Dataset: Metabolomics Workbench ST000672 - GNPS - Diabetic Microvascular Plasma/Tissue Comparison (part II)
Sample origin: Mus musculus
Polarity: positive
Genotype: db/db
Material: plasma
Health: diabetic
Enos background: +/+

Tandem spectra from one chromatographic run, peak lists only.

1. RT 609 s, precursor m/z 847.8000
# mass/charge	Height
845.0483	0.041
830.7305	0.346
812.7187	0.084
604.5374	0.017
602.5219	0.418
601.5182	0.168
578.5212	0.162
577.5176	0.072
576.5050	0.835
575.5023	0.462
574.4902	1.000
573.4868	0.566
572.6636	0.011
552.5072	0.213
551.5029	0.115
550.4899	0.858
549.4869	0.562
548.4751	0.465
547.4720	0.275
546.4598	0.013
337.2751	0.012
314.2775	0.020
313.2737	0.035
311.2598	0.010
264.2401	0.021
263.2374	0.038
262.2246	0.010
261.2215	0.020
245.2268	0.013
239.2375	0.019
237.2224	0.017

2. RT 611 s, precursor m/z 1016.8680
# mass/charge	Height
1016.8634	1.000
999.7881	0.093
998.7879	0.029
981.8544	0.048
957.6807	0.019
956.6938	0.019
896.6491	0.018
116.1060	0.013
100.1178	0.015
88.1143	0.112

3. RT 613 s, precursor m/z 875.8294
# mass/charge	Height
872.9832	0.041
858.7534	0.698
857.7498	0.026
840.7426	0.077
604.5315	0.089
603.5266	0.071
602.5165	0.795
601.5116	0.711
600.5068	0.305
599.5020	0.061
580.5281	0.093
579.5244	0.113
578.5153	0.924
577.5109	1.000
576.5058	0.845
575.5004	0.387
574.4901	0.087
573.4891	0.021
339.2854	0.014
338.2785	0.012
314.2780	0.018
313.2756	0.013
265.2484	0.018
264.2404	0.029
263.2347	0.033
262.2252	0.013

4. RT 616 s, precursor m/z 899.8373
# mass/charge	Height
896.9137	0.057
882.7603	1.000
881.7571	0.022
864.7513	0.160
770.6378	0.016
628.5378	0.028
626.5225	0.383
625.5190	0.186
604.5367	0.375
603.5357	0.213
602.5209	0.914
601.5179	0.655
600.5059	0.775
599.5029	0.543
598.4922	0.185
597.4882	0.094
578.5229	0.106
577.5194	0.060
576.5073	0.319
575.5040	0.198
574.4899	0.022
553.5118	0.015
552.5015	0.025
340.2932	0.026
339.2907	0.043
338.2779	0.021
337.2743	0.039
313.2731	0.023
290.2570	0.015
289.2532	0.026
265.2535	0.027
264.2411	0.025
263.2378	0.053
262.2252	0.019
261.2222	0.042
245.2272	0.020

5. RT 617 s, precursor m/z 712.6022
# mass/charge	Height
712.6013	0.295
695.5708	0.034
428.3685	0.013
369.3512	1.000
368.1750	0.012
367.3675	0.011
367.3379	0.141
287.2713	0.017
273.2612	0.023
259.2412	0.027
255.2041	0.023
243.2336	0.011
243.2087	0.026
215.1798	0.016
203.1835	0.012
161.1317	0.039
159.1198	0.015
149.1303	0.012
147.1187	0.021
135.1143	0.021
133.1004	0.011
123.1175	0.015

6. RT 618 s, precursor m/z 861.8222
# mass/charge	Height
859.0219	0.040
844.7419	0.278
826.7423	0.060
604.5376	0.147
603.5344	0.053
602.5216	0.609
601.5180	0.239
592.5403	0.019
590.5231	0.180
589.5184	0.063
588.5064	0.706
587.5016	0.322
578.5186	0.134
577.5165	0.059
576.5052	0.579
575.5025	0.293
574.4909	0.218
573.4871	0.098
566.5189	0.124
565.5175	0.064
564.5049	1.000
563.5028	0.544
562.4908	0.658
561.4860	0.332
560.4725	0.031
559.4667	0.023
538.4807	0.020
340.2928	0.022
339.2906	0.022
313.2747	0.024
264.2396	0.020
263.2364	0.032

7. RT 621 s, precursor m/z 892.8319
# mass/charge	Height
892.8234	1.000
889.9543	0.009
886.7950	0.006
875.7524	0.019
857.6947	0.005
827.6717	0.013
827.6475	0.009
636.6419	0.007
622.5209	0.010
612.5008	0.015
589.5307	0.012
589.5060	0.012
587.5226	0.006
579.5223	0.018
577.5397	0.006
577.5226	0.009
577.4979	0.010
576.4931	0.009
575.3661	0.011
549.4999	0.008
323.1086	0.007
88.1135	0.170

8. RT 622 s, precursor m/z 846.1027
# mass/charge	Height
828.8628	0.418
827.8391	0.418
759.5867	0.100
758.5698	1.000
184.0669	0.049
102.1330	0.257

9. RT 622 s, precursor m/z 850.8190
# mass/charge	Height
848.0611	0.019
833.7445	0.041
815.7343	0.011
605.5392	0.039
604.5397	0.026
579.5243	0.071
578.5215	0.053
577.5107	1.000
576.5068	0.816
575.5040	0.242
553.5101	0.485
552.5073	0.480
551.5012	0.289
550.4904	0.071
549.4828	0.054
548.4756	0.025
314.2783	0.014
313.2743	0.012
264.2397	0.016
263.2368	0.019
240.2414	0.010
239.2381	0.015

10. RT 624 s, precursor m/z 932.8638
# mass/charge	Height
932.8583	1.000
929.7781	0.006
914.9061	0.005
102.1285	0.208
100.1113	0.006
88.1137	0.019
74.0984	0.014
60.0832	0.006

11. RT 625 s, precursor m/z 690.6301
# mass/charge	Height
673.5922	0.013
371.3593	0.098
370.3551	0.161
369.3513	1.000
287.2729	0.013
259.2418	0.015
257.2245	0.014
243.2090	0.021
233.2278	0.011
215.1776	0.013
203.1793	0.010
189.1634	0.013
175.1462	0.013
161.1307	0.025
149.1310	0.010
147.1166	0.022
135.1174	0.018

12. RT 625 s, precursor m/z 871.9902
# mass/charge	Height
854.7599	0.195
854.7166	0.097
853.8708	0.097
784.5689	0.140
602.5303	0.327
601.5571	0.327
601.5076	0.123
599.5060	0.163
598.5054	0.367
598.4788	0.571
575.5220	1.000
574.4932	0.320
573.4694	0.240
184.0752	0.090

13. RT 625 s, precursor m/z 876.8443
# mass/charge	Height
873.9855	0.045
859.7648	0.283
841.7545	0.053
605.5396	0.067
604.5369	0.052
603.5259	0.919
602.5212	0.679
601.5181	0.202
581.5392	0.029
580.5357	0.029
579.5242	0.688
578.5206	0.635
577.5117	1.000
576.5059	0.682
575.5015	0.312
574.4884	0.057
573.4884	0.015
553.5078	0.011
552.5069	0.013
340.2926	0.011
339.2882	0.012
314.2767	0.018
313.2737	0.020
266.2559	0.013
265.2511	0.026
264.2396	0.023
263.2361	0.030
239.2367	0.015

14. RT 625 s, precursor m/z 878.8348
# mass/charge	Height
861.7725	0.159
843.7643	0.024
607.5520	0.020
606.5427	0.021
605.5349	0.721
604.5316	0.680
603.5273	0.314
602.5159	0.091
581.5345	0.224
580.5301	0.321
579.5233	1.000
578.5187	0.928
577.5123	0.478
576.5030	0.181
575.5028	0.052

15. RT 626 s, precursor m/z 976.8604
# mass/charge	Height
973.7080	0.040
959.8024	0.909
941.7862	0.050
703.5681	0.043
679.5612	0.344
677.5483	0.906
675.5325	0.133
655.5624	0.050
653.5452	0.099
651.5336	0.126
649.5176	0.171
631.5629	0.219
629.5490	0.427
627.5327	0.072
603.5328	1.000
601.5194	0.164
339.2784	0.211
313.2538	0.037

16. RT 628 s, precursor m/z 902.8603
# mass/charge	Height
899.9195	0.045
885.7787	0.592
884.7780	0.016
867.7688	0.079
631.5599	0.014
629.5419	0.162
628.5354	0.095
627.5319	0.024
607.5543	0.081
606.5520	0.071
605.5396	0.736
604.5361	0.619
603.5281	1.000
602.5203	0.499
601.5114	0.604
600.5049	0.371
599.5016	0.118
579.5236	0.088
578.5209	0.088
577.5148	0.079
576.5050	0.029
575.5010	0.040
573.4848	0.010
342.3077	0.011
341.3026	0.017
340.2929	0.013
339.2883	0.024
338.2765	0.010
337.2737	0.010
265.2508	0.028
264.2398	0.020
263.2363	0.031
261.2204	0.010
245.2261	0.010

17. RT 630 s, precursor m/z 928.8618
# mass/charge	Height
925.8667	0.043
911.7984	1.000
910.7996	0.026
893.7859	0.140
655.5568	0.270
654.5555	0.164
653.5465	0.054
633.5768	0.055
632.5723	0.034
631.5630	0.588
630.5553	0.225
629.5462	0.839
628.5377	0.373
627.5299	0.387
626.5231	0.232
625.5196	0.064
607.5547	0.118
606.5532	0.090
605.5420	0.351
604.5388	0.325
603.5319	0.264
602.5235	0.072
601.5164	0.281
600.5068	0.041
599.5023	0.166
581.5439	0.028
580.5382	0.026
579.5259	0.223
578.5219	0.256
577.5169	0.112
340.2960	0.027
339.2883	0.033
316.2734	0.028
315.2690	0.024
290.2578	0.025
289.2523	0.026

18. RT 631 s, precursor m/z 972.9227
# mass/charge	Height
603.5255	0.039
577.5182	0.055
102.1287	0.366
88.1134	1.000

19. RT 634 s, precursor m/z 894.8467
# mass/charge	Height
894.8383	1.000
877.7473	0.049
859.7361	0.016
834.7687	0.010
833.7393	0.006
829.6364	0.022
624.4865	0.008
614.5254	0.011
605.5412	0.008
599.5196	0.022
597.4920	0.027
595.5667	0.014
595.5151	0.014
594.5665	0.008
593.5164	0.016
579.5591	0.016
579.5184	0.013
578.5376	0.007
578.5145	0.016
577.5392	0.013
577.5089	0.027
577.3882	0.008
575.5126	0.015
552.5242	0.008
551.5032	0.036
549.5070	0.036
467.3590	0.007
313.2715	0.016
88.1141	0.196
59.0621	0.007

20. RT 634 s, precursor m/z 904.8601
# mass/charge	Height
901.9239	0.013
887.7972	0.142
869.7826	0.016
631.5577	0.057
630.5514	0.041
629.5516	0.011
607.5582	0.135
606.5541	0.115
605.5414	1.000
604.5386	0.954
603.5328	0.441
602.5245	0.127
601.5182	0.034
579.5236	0.024
578.5195	0.028
577.5110	0.035
576.5068	0.024
575.5027	0.010
340.2936	0.012
339.2899	0.010
266.2562	0.018
265.2527	0.021

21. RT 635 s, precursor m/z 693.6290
# mass/charge	Height
693.6281	0.463
676.6085	0.047
372.3618	0.333
371.3573	1.000
370.3545	0.825
369.3510	0.267
288.2722	0.011
274.2540	0.021
259.2466	0.010
259.2331	0.013
247.2427	0.010
246.2275	0.016
245.2204	0.014
244.2189	0.030
243.2095	0.011
234.2342	0.018
234.2244	0.011
231.2087	0.011
230.1955	0.021
217.1897	0.017
205.1874	0.012
176.1520	0.015
175.1452	0.014
162.1359	0.024
161.1315	0.024
150.1341	0.010
149.1334	0.017
148.1193	0.011
147.1141	0.017
136.1203	0.016
135.1156	0.018

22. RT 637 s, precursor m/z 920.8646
# mass/charge	Height
920.8578	1.000
917.9056	0.006
903.7358	0.015
885.9129	0.007
885.8661	0.006
885.8073	0.014
649.5109	0.006
647.5182	0.009
647.4897	0.007
623.5004	0.013
605.5561	0.017
601.5089	0.009
580.5508	0.008
577.5228	0.007
576.5017	0.016
575.5428	0.006
575.4995	0.043
88.1134	0.138

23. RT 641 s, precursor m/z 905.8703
# mass/charge	Height
902.9347	0.024
888.8011	0.080
870.7896	0.012
632.5659	0.200
631.5607	0.094
608.5643	0.165
607.5583	0.135
606.5512	1.000
605.5471	0.578
604.5355	0.670
603.5317	0.384
602.5217	0.052
580.5379	0.015
578.5216	0.122
577.5166	0.068
576.5046	0.065
575.5043	0.038
265.2520	0.015

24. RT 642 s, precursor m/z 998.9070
# mass/charge	Height
998.9084	1.000
897.7697	0.005
100.1118	0.006
88.1132	0.138

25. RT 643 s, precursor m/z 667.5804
# mass/charge	Height
370.3561	1.000
369.3525	0.722
288.2775	0.011
287.2739	0.015
260.2466	0.010
259.2427	0.016
257.2270	0.014
244.2147	0.015
243.2119	0.024
233.2270	0.016
215.1798	0.013
203.1792	0.013
189.1638	0.014
175.1490	0.019
162.1356	0.014
161.1330	0.033
149.1334	0.015
148.1200	0.011
147.1174	0.032
135.1175	0.023

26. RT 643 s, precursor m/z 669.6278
# mass/charge	Height
669.6274	0.615
372.3627	0.477
371.3597	1.000
370.3573	0.755
369.3514	0.256
289.2796	0.013
288.2733	0.012
287.2728	0.010
286.2639	0.012
260.2449	0.013
259.2405	0.015
248.2481	0.011
245.2210	0.014
244.2141	0.021
234.2329	0.012
230.1975	0.010
220.2171	0.013
216.1835	0.011
205.1898	0.013
175.1457	0.015
163.1424	0.018
162.1360	0.032
161.1316	0.028
150.1362	0.012
149.1304	0.019
148.1204	0.020
147.1179	0.023
136.1211	0.011
135.1165	0.022

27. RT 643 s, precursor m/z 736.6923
# mass/charge	Height
736.6954	1.000
719.7732	0.043
719.7193	0.058
719.5883	0.130
718.5857	0.043
701.5804	0.224
701.5514	0.028
683.5575	0.056
431.3001	0.033
431.2753	0.084
369.3369	0.041
358.9743	0.010
335.1797	0.074
180.9792	0.029
178.9979	0.032
88.1136	0.881
88.0777	0.148

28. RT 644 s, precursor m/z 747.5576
# mass/charge	Height
747.5594	1.000
379.2168	0.080
369.3537	0.319
337.2082	0.034
319.1944	0.327
299.2566	0.012
287.2697	0.018
259.2429	0.006
247.2430	0.006
229.1946	0.008
215.1820	0.008
203.1817	0.018
175.1498	0.015
161.1326	0.027
147.1200	0.033
135.1154	0.008
133.1034	0.006

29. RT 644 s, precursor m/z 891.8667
# mass/charge	Height
888.9896	0.055
874.7940	0.070
618.5544	0.653
617.5514	0.263
606.5543	0.128
605.5485	0.057
604.5404	0.984
603.5336	0.520
594.5547	0.938
593.5510	0.507
592.5392	1.000
591.5356	0.499
590.5236	0.845
589.5198	0.433
578.5244	0.240
577.5218	0.124
576.5084	0.420
575.5035	0.219
263.2387	0.036

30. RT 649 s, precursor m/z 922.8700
# mass/charge	Height
922.8647	1.000
905.7709	0.159
905.7205	0.059
887.7374	0.018
837.6852	0.020
649.5215	0.112
625.5381	0.032
625.5164	0.059
623.5056	0.067
621.5714	0.038
607.5555	0.034
601.5232	0.114
578.5251	0.047
577.5158	0.455
576.5070	0.023
575.5095	0.083
313.2779	0.032
311.2405	0.023
269.2268	0.025
88.1136	0.071
74.1001	0.022

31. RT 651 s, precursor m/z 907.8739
# mass/charge	Height
890.8240	0.061
634.5826	0.398
633.5803	0.187
610.5781	0.146
609.5756	0.192
608.5648	0.759
607.5620	0.520
606.5494	1.000
605.5457	0.809
604.5372	0.310
603.5310	0.080
580.5374	0.077
579.5338	0.067
578.5184	0.345
577.5151	0.219
576.5072	0.037
59.0637	0.146

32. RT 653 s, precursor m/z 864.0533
# mass/charge	Height
846.8895	0.013
846.7990	0.280
618.5941	0.043
606.5396	0.027
605.5504	0.025
604.5381	0.155
603.5303	0.059
592.5704	0.057
591.5685	0.020
590.5579	0.625
589.5527	0.264
579.5237	0.014
578.5204	0.103
577.5140	0.039
576.5105	0.070
575.4991	0.043
566.5573	0.462
565.5542	0.247
564.5426	1.000
563.5397	0.506
562.5276	0.104
561.5263	0.060
538.5252	0.011
536.5092	0.012

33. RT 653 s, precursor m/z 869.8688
# mass/charge	Height
854.8148	0.038
582.5445	0.813
581.5415	1.000
580.5391	0.532
579.5333	0.116

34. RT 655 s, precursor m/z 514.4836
# mass/charge	Height
514.4799	0.503
116.1464	0.107
102.1283	0.128
89.0602	0.027
88.1141	1.000

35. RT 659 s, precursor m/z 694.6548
# mass/charge	Height
694.6475	0.287
677.5950	0.016
677.5222	0.023
579.5339	1.000
407.2507	0.017
397.3846	0.397
369.3519	0.633
368.1775	0.022
327.2928	0.011
287.2709	0.022
273.2577	0.012
259.2387	0.015
257.2255	0.012
243.2142	0.016
235.2406	0.011
233.2290	0.011
189.1619	0.012
177.1702	0.010
175.1484	0.015
161.1336	0.024
149.1349	0.011
147.1171	0.019
135.1182	0.012

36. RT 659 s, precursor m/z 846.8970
# mass/charge	Height
846.8931	1.000
829.9131	0.045
829.8782	0.476
829.7878	0.036
829.7161	0.086
829.6794	0.036
811.8818	0.174
793.8500	0.035
788.6216	0.093
788.5841	0.035
786.5794	0.026
759.5789	0.331
601.5373	0.054
601.5019	0.035
590.5546	0.243
590.4907	0.031
575.5115	0.082
575.4930	0.144
573.4890	0.177
573.4673	0.073
566.5683	0.085
566.5496	0.223
563.5398	0.045
562.5223	0.045
549.5413	0.029
549.4870	0.304
547.4950	0.028
547.4705	0.126
423.4195	0.039
369.3625	0.048
367.3640	0.051
325.3073	0.040
311.2895	0.028
241.2241	0.039
184.0709	0.079
85.1038	0.029

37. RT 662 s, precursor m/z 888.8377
# mass/charge	Height
888.8280	1.000
885.9969	0.005
871.9146	0.015
871.8113	0.215
856.8263	0.065
853.7891	0.013
787.6114	0.008
787.5782	0.008
643.5984	0.014
631.5703	0.007
619.5981	0.021
617.5872	0.101
615.5710	0.305
605.5507	0.007
603.5332	0.040
601.5173	0.112
593.5840	0.382
591.5702	0.380
589.5526	0.227
587.5392	0.091
577.5190	0.008
575.5044	0.031
573.4853	0.089
565.5571	0.067
563.5140	0.007
561.5275	0.009
319.2662	0.006

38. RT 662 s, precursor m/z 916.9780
# mass/charge	Height
916.9750	0.237
913.9255	0.015
899.9495	0.063
899.8358	0.668
881.8270	0.050
645.6042	0.024
643.5944	0.203
642.5884	0.027
634.5773	0.018
621.6066	0.121
621.5483	0.022
620.6080	0.081
619.5926	1.000
618.5883	0.578
617.5788	0.452
616.5751	0.059
615.5622	0.074
614.5538	0.014
603.5320	0.159
601.5103	0.129
600.5077	0.095
599.5027	0.027
594.5894	0.015
593.5721	0.024
592.5770	0.029
577.5218	0.094
575.4996	0.030
574.4849	0.015
341.3029	0.063
339.2881	0.043
337.2690	0.060
88.1143	0.040

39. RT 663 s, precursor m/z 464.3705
# mass/charge	Height
447.1005	0.150
429.0834	0.220
377.2194	0.138
102.1335	0.108
102.1250	0.131
88.1141	0.544
84.0865	0.022
74.0997	1.000

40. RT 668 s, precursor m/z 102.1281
# mass/charge	Height
102.1298	1.000
84.0843	0.006
74.0991	0.076
72.0840	0.029
60.0844	0.468
60.0477	0.331
59.9005	0.012
58.0680	0.129
57.0736	0.013
53.0052	0.013
